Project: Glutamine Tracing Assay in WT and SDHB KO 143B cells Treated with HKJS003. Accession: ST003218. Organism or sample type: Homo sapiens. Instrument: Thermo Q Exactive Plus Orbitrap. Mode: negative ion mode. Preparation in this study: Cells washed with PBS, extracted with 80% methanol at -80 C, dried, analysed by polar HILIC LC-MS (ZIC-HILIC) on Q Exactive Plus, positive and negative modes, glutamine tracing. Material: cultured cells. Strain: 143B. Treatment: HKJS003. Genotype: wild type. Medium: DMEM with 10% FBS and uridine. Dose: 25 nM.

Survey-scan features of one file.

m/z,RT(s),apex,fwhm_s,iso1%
117.019,235,9.6e4,19,-
166.050,235,7.2e4,22,-
164.071,235,6.4e4,130,-
106.048,235,5.4e4,6,-
84.019,235,5.3e4,9,-
137.966,238,6.1e4,108,-
252.088,242,1.3e5,16,18
217.073,242,5.8e4,15,-
104.024,242,5.5e4,6,-
137.046,242,5.5e4,9,-
131.043,242,5.1e4,10,-
199.062,244,1.2e5,15,-
115.029,244,8.4e4,16,-
180.077,244,5.5e4,29,-
249.090,244,5.3e4,6,-
134.054,244,5.2e4,10,-
244.084,244,5.2e4,12,-
195.905,244,5.1e4,25,-
192.033,245,7.1e4,19,-
168.049,245,6.4e4,79,-
162.959,248,1.2e5,77,-
151.039,248,5.3e4,20,-
201.089,250,6.2e4,18,-
190.062,250,5.1e4,16,-
103.998,251,8.5e4,112,-
178.903,253,8.0e4,124,-
206.046,253,6.6e4,66,-
117.019,256,1.6e5,6,-
122.967,256,6.8e4,69,-
117.020,261,2.0e5,6,-
106.043,261,8.6e4,16,-
132.011,263,1.1e5,12,-
277.018,263,8.0e4,9,-
88.003,264,6.8e4,44,-
143.035,266,3.2e5,10,-
176.082,266,3.2e5,12,-
158.035,266,3.2e5,12,-
115.050,266,3.1e5,6,-
137.046,266,3.1e5,6,-
230.105,266,3.0e5,3,-
185.046,266,3.0e5,6,-
226.073,266,3.0e5,3,-
177.041,266,3.0e5,6,-
188.094,266,3.0e5,6,-
199.073,266,3.0e5,14,-
151.062,266,2.9e5,7,-
229.084,266,2.8e5,3,-
237.089,266,2.8e5,17,14
162.030,266,2.8e5,7,-
97.003,266,2.8e5,7,-
122.071,266,2.8e5,6,-
193.073,266,2.8e5,12,-
176.046,266,2.7e5,14,-
205.073,266,2.7e5,14,-
135.019,266,2.7e5,13,-
182.047,266,2.7e5,14,-
203.057,266,2.6e5,13,-
100.998,266,2.5e5,14,-
201.089,266,2.5e5,10,-
170.046,266,2.4e5,10,-
108.032,266,2.4e5,6,-
199.062,266,2.4e5,16,-
79.029,266,2.4e5,16,-
227.105,266,2.4e5,3,-
255.100,266,2.4e5,4,5
115.029,266,2.3e5,12,-
84.019,266,2.3e5,7,-
243.100,266,2.3e5,10,-
242.105,266,2.3e5,4,-
94.040,266,2.3e5,6,-
153.030,266,2.3e5,17,-
126.030,266,2.3e5,14,-
123.030,266,2.2e5,6,-
180.077,266,2.2e5,13,-
117.045,266,2.2e5,13,-
223.073,266,2.2e5,7,-
187.073,266,2.2e5,6,-
241.084,266,2.2e5,5,-
172.051,266,2.2e5,10,-
141.030,266,2.1e5,9,-
232.084,266,2.1e5,3,-
189.041,266,2.1e5,6,-
213.078,266,2.1e5,23,-
149.035,266,2.0e5,16,-
218.068,266,2.0e5,13,-
72.992,266,2.0e5,6,-
116.034,266,2.0e5,14,-
154.061,266,1.9e5,6,-
146.046,266,1.9e5,7,-
257.116,266,1.9e5,4,-
217.073,266,1.9e5,12,-
214.109,266,1.9e5,6,-
224.094,266,1.9e5,12,-
119.035,266,1.9e5,6,-
178.073,266,1.9e5,6,-
93.045,266,1.8e5,7,-
215.094,266,1.8e5,16,-
167.057,266,1.8e5,48,-
190.062,266,1.8e5,12,-
174.041,266,1.8e5,10,-
197.058,266,1.8e5,6,-
141.066,266,1.8e5,10,-
137.071,266,1.7e5,13,-
126.019,266,1.7e5,17,-
251.105,266,1.7e5,13,-
264.101,266,1.7e5,3,-
197.083,266,1.6e5,20,-
252.101,266,1.6e5,10,-
267.100,266,1.6e5,3,-
139.062,266,1.6e5,6,-
149.082,266,1.6e5,6,-
207.088,266,1.6e5,13,-
144.019,266,1.6e5,12,-
152.082,266,1.5e5,4,-
230.068,266,1.5e5,5,-
278.116,266,1.5e5,3,-
95.060,266,1.5e5,13,-
212.057,266,1.5e5,14,-
168.041,266,1.5e5,12,-
222.078,266,1.5e5,3,-
244.084,266,1.5e5,3,-
194.057,266,1.5e5,6,-
141.020,266,1.4e5,4,-
238.085,266,1.4e5,3,-
246.100,266,1.4e5,3,-
220.084,266,1.4e5,4,-
168.077,266,1.4e5,6,-
219.089,266,1.4e5,16,-
155.045,266,1.4e5,19,-
127.014,266,1.3e5,81,-
282.111,266,1.3e5,6,-
139.014,266,1.3e5,17,-
182.056,266,1.3e5,6,-
192.077,266,1.3e5,7,-
266.116,266,1.3e5,6,-
112.003,266,1.2e5,13,-
187.098,266,1.2e5,19,-
253.084,266,1.2e5,11,-
164.057,266,1.2e5,16,-
72.008,266,1.2e5,100,-
180.041,266,1.2e5,17,-
249.089,266,1.2e5,5,-
129.045,266,1.2e5,4,-
254.116,266,1.1e5,4,-
294.111,266,1.1e5,3,-
206.068,266,1.1e5,4,-
226.110,266,1.1e5,7,-
253.121,266,1.1e5,4,-
208.062,266,1.1e5,7,-
215.068,266,1.1e5,14,-
216.052,266,1.1e5,7,-
110.975,266,1.1e5,23,-
240.100,266,1.1e5,4,-
215.105,266,1.1e5,7,-
231.100,266,1.1e5,4,-
170.072,266,1.1e5,12,-
73.016,266,1.1e5,52,-
96.044,266,1.1e5,20,-
217.084,266,1.0e5,9,-
234.100,266,9.6e4,4,-
258.100,266,9.5e4,3,-
244.120,266,9.4e4,4,-
227.069,266,9.4e4,4,-
268.096,266,9.4e4,4,-
256.095,266,9.3e4,3,-
176.093,266,9.2e4,7,-
199.098,266,9.2e4,17,-
259.095,266,9.2e4,4,-
257.079,266,9.1e4,5,-
112.998,266,8.9e4,6,-
239.069,266,8.6e4,12,-
242.068,266,8.6e4,9,-
263.105,266,8.5e4,4,-
270.111,266,8.5e4,6,-
271.095,266,8.4e4,7,-
281.116,266,8.4e4,6,-
265.121,266,8.3e4,4,-
241.121,266,8.3e4,9,-
231.089,266,8.2e4,4,-
250.085,266,8.1e4,4,-
296.127,266,7.8e4,12,-
215.057,266,7.7e4,13,-
224.057,266,7.7e4,4,-
254.080,266,7.6e4,16,-
245.079,266,7.4e4,4,-
280.095,266,7.4e4,4,-
228.100,266,7.3e4,4,-
226.084,266,7.3e4,9,-
167.045,266,7.2e4,9,-
229.073,266,7.1e4,4,-
252.090,266,7.1e4,6,-
283.095,266,6.7e4,4,-
245.116,266,6.6e4,6,-
256.121,266,6.5e4,6,-
233.068,266,6.3e4,4,-
290.117,266,6.3e4,4,-
269.080,266,6.3e4,4,-
318.029,269,2.1e5,18,17
220.107,269,1.9e5,19,-
218.114,269,1.3e5,6,-
103.998,269,8.1e4,23,-
244.100,269,5.1e4,16,-
206.163,270,7.8e4,14,-
144.029,270,7.1e4,12,-
195.067,270,6.8e4,17,-
321.081,270,6.0e4,20,-
459.197,272,1.3e5,16,25
168.066,272,8.8e4,16,-
530.280,272,8.6e4,19,33
322.077,273,2.3e5,19,11
307.113,273,2.3e5,23,-
106.036,273,1.0e5,13,-
164.115,273,8.8e4,129,-
445.200,273,6.8e4,10,-
256.059,273,6.6e4,20,-
137.986,273,5.5e4,7,-
265.085,273,5.5e4,6,-
146.081,274,2.8e5,19,-
303.081,274,1.9e5,19,-
262.067,274,1.6e5,20,8
151.070,274,1.1e5,7,-
99.044,274,6.5e4,14,-
228.127,274,5.6e4,22,-
544.296,275,7.8e4,20,-
400.055,275,6.6e4,19,-
219.101,276,8.3e4,25,-
103.034,276,8.0e4,42,-
169.123,276,6.5e4,32,-
215.057,276,5.8e4,6,-
392.069,276,6.1e4,20,14
84.950,277,9.0e4,14,-
183.138,277,5.5e4,6,-
82.953,279,2.6e5,13,-
206.046,279,5.5e4,17,-
178.903,280,5.8e4,16,-
199.098,280,5.3e4,6,-
130.050,282,2.7e5,20,-
154.946,282,7.5e4,13,-
133.065,282,6.6e4,17,-
169.086,282,6.6e4,26,-
190.036,282,6.3e4,9,-
153.091,282,5.4e4,33,-
162.959,283,1.0e5,16,-
235.073,283,7.6e4,16,-
117.020,285,2.6e5,10,-
76.987,285,2.0e5,17,-
166.017,285,1.7e5,16,-
109.003,285,1.0e5,9,-
106.043,285,9.2e4,17,-
136.014,285,8.2e4,10,-
164.065,285,7.5e4,9,-
112.003,285,6.6e4,9,-
126.055,287,6.8e4,19,-
130.094,287,5.7e4,16,-
151.039,287,5.5e4,17,-
462.174,289,9.9e4,9,25
180.989,289,7.7e4,27,-
139.975,289,7.3e4,19,-
146.045,290,1.8e5,13,-
118.004,290,1.1e5,19,-
96.044,290,8.1e4,140,-
151.070,290,7.7e4,10,-
121.003,290,6.8e4,16,-
215.057,290,6.5e4,7,-
176.065,290,6.4e4,13,-
144.066,290,6.3e4,14,-
164.077,290,6.2e4,9,-
124.059,290,6.1e4,9,-
174.041,290,5.8e4,14,-
173.118,290,5.8e4,23,-
168.049,290,5.6e4,22,-
159.102,290,5.4e4,9,-
204.064,292,1.5e5,14,-
207.012,292,8.6e4,36,-
124.039,292,7.6e4,22,-
192.077,292,6.3e4,16,-
97.028,292,5.3e4,7,-
434.142,292,5.1e4,9,20
555.239,293,2.6e5,14,32
569.255,293,2.3e5,14,33
307.062,293,2.1e5,16,-
430.124,293,6.4e4,10,-
191.075,293,6.2e4,13,-
452.106,293,5.2e4,12,-
103.998,295,7.7e4,19,-
140.034,295,7.2e4,13,-
289.068,295,5.7e4,10,-
487.132,295,5.5e4,13,20
117.020,296,2.8e5,6,-
110.024,296,2.5e5,35,-
136.990,296,2.2e5,188,-
351.133,296,2.1e5,16,-
265.044,296,2.1e5,16,-
583.270,296,1.2e5,14,34
338.037,296,1.1e5,15,-
119.043,296,1.1e5,6,-
142.050,296,1.1e5,20,-
106.044,296,1.0e5,19,-
180.066,296,9.0e4,6,-
106.048,296,8.6e4,10,-
124.014,296,8.0e4,10,-
305.037,296,7.6e4,20,-
164.057,296,7.3e4,10,-
168.041,296,6.8e4,12,-
112.003,296,6.3e4,12,-
99.008,296,5.7e4,17,-
215.105,296,5.3e4,6,-
541.223,296,9.4e4,16,-
131.070,297,8.7e4,105,-
195.067,297,8.0e4,17,-
140.071,297,6.7e4,13,-
165.068,297,6.4e4,7,-
152.034,297,6.2e4,7,-
178.903,297,5.1e4,7,-
280.132,297,5.1e4,4,-
159.102,299,6.1e4,12,-
248.582,300,6.9e4,7,-
130.094,300,5.4e4,9,-
249.049,302,1.3e5,23,-
124.059,303,5.8e4,6,-
79.029,305,1.4e5,25,-
251.105,305,1.4e5,16,-
201.089,305,1.3e5,16,-
190.062,305,1.3e5,14,-
172.051,305,1.3e5,58,-
84.019,305,1.2e5,53,-
72.992,305,9.6e4,30,-
164.065,305,9.2e4,12,-
136.014,305,9.0e4,9,-
192.077,305,8.5e4,9,-
122.054,305,7.7e4,17,-
235.074,305,7.5e4,4,17
153.066,305,7.5e4,9,-
176.065,305,7.1e4,9,-
206.068,305,7.0e4,9,-
240.100,305,6.9e4,12,-
257.079,305,6.9e4,7,-
180.041,305,6.9e4,16,-
234.100,305,6.6e4,6,-
83.032,305,6.5e4,12,-
245.116,305,6.3e4,4,-
250.085,305,6.2e4,7,-
245.079,305,5.1e4,14,-
224.058,305,5.1e4,4,-
280.095,305,5.1e4,12,-
207.088,306,8.9e4,16,-
173.118,306,7.3e4,12,-
199.081,306,6.9e4,13,-
194.905,308,3.0e5,274,-
106.048,308,1.1e5,32,-
139.062,308,8.8e4,12,-
141.066,308,8.5e4,38,-
194.939,308,6.7e4,9,-
89.030,309,1.6e5,7,-
106.036,309,1.1e5,10,-
121.003,309,8.5e4,13,-
139.975,309,8.5e4,14,-
124.039,309,7.5e4,7,-
74.992,309,6.4e4,20,-
139.014,309,5.6e4,12,-
144.019,311,1.2e5,25,-
121.059,311,1.1e5,61,-
206.046,311,9.4e4,33,-
178.073,311,8.6e4,16,-
259.095,311,8.6e4,3,-
149.071,311,8.4e4,14,-
213.149,311,7.5e4,10,-
85.998,311,5.9e4,16,-
256.096,311,5.7e4,4,-
256.121,311,5.4e4,6,-
226.092,311,5.1e4,6,-
91.039,312,1.7e5,20,-
212.057,312,1.1e5,43,-
238.085,312,9.9e4,10,-
228.932,312,9.4e4,19,-
174.041,312,7.5e4,9,-
231.088,312,6.6e4,7,-
242.068,312,6.3e4,4,-
199.098,312,6.1e4,10,-
130.094,312,6.1e4,7,-
248.115,312,5.3e4,4,-
288.986,312,1.2e5,14,-
144.110,313,9.4e4,52,-
117.928,313,7.1e4,6,-
180.989,313,6.4e4,9,-
88.996,315,2.5e5,16,-
92.033,315,2.2e5,9,-
89.018,315,1.9e5,9,-
143.036,315,1.8e5,36,-
100.998,315,1.5e5,23,-
270.976,315,1.3e5,14,-
115.020,315,1.2e5,16,-
155.107,315,1.1e5,139,-
220.084,315,8.9e4,13,-
92.013,315,8.8e4,14,-
134.054,315,8.2e4,17,-
93.045,315,8.1e4,10,-
194.057,315,7.0e4,7,-
189.089,315,6.9e4,27,-
215.105,315,6.9e4,6,-
